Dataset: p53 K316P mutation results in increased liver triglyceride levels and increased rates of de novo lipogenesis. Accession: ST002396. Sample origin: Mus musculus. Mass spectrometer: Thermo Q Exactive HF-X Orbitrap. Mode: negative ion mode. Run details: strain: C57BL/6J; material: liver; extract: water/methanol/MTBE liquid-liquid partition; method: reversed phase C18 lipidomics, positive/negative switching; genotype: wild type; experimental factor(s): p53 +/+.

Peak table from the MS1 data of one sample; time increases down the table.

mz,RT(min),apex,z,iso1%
723.480,13.25,1.1e7,2,85
1469.947,13.27,2.9e7,1,95
1485.917,13.27,2.2e6,1,113
1473.981,13.32,7.0e7,1,88
1495.964,13.34,8.0e6,1,102
1537.934,13.36,3.3e6,1,87
1523.996,13.36,2.4e6,1,84
1435.967,13.39,4.2e6,1,73
1461.982,13.41,1.6e6,1,119
736.488,13.43,1.7e6,2,101
1500.997,13.46,4.8e6,-,-
1445.948,13.48,5.3e6,1,93
1423.966,13.52,2.9e7,1,84
1471.963,13.52,2.7e7,1,92
1397.950,13.52,5.7e6,1,84
1539.949,13.52,3.0e6,1,85
1449.982,13.54,2.7e8,1,89
1487.935,13.54,2.3e6,1,98
1475.997,13.57,1.0e8,1,91
724.487,13.57,4.3e6,2,91
1497.978,13.59,1.3e7,1,89
737.496,13.59,3.5e6,-,-
1502.011,13.61,4.9e6,1,103
1565.964,13.64,1.8e6,1,82
737.997,13.66,2.4e6,-,-
1464.000,13.68,2.2e6,1,88
1437.981,13.68,1.6e6,1,78
725.495,13.79,9.2e6,2,84
1451.997,13.82,4.9e7,1,86
738.504,13.82,4.9e6,2,89
1478.013,13.84,3.4e7,1,89
1425.982,13.84,2.2e7,1,87
1473.979,13.84,1.2e7,1,83
1499.994,13.84,7.1e6,1,99
1504.028,13.84,4.5e6,1,94
712.488,13.84,2.5e6,2,91
1399.966,13.86,4.6e6,1,84
713.495,14.11,2.2e6,2,83
1427.998,14.13,6.2e6,1,95
1455.017,14.13,3.6e6,1,44
1481.032,14.13,2.0e6,1,43
1401.982,14.15,4.7e6,1,85
1095.907,14.24,2.2e6,1,72
1069.891,14.29,2.5e6,1,67
1403.997,14.38,1.8e6,1,84
1123.938,14.54,2.8e6,1,76
1097.922,14.59,5.7e6,1,71
1037.901,14.59,1.6e6,1,82
1125.954,14.88,3.0e6,1,70
932.867,14.90,2.3e6,1,66
1486.167,15.13,2.5e6,1,108
1554.230,15.49,3.2e6,1,101
802.563,16.23,2.2e6,1,50
826.562,16.23,1.8e6,1,48
1258.126,16.42,2.0e6,1,105
1326.188,16.87,2.2e6,1,86
802.562,17.19,2.9e6,1,54
826.562,17.19,2.5e6,1,61
850.562,17.19,2.2e6,1,47
762.509,17.19,1.9e6,1,44
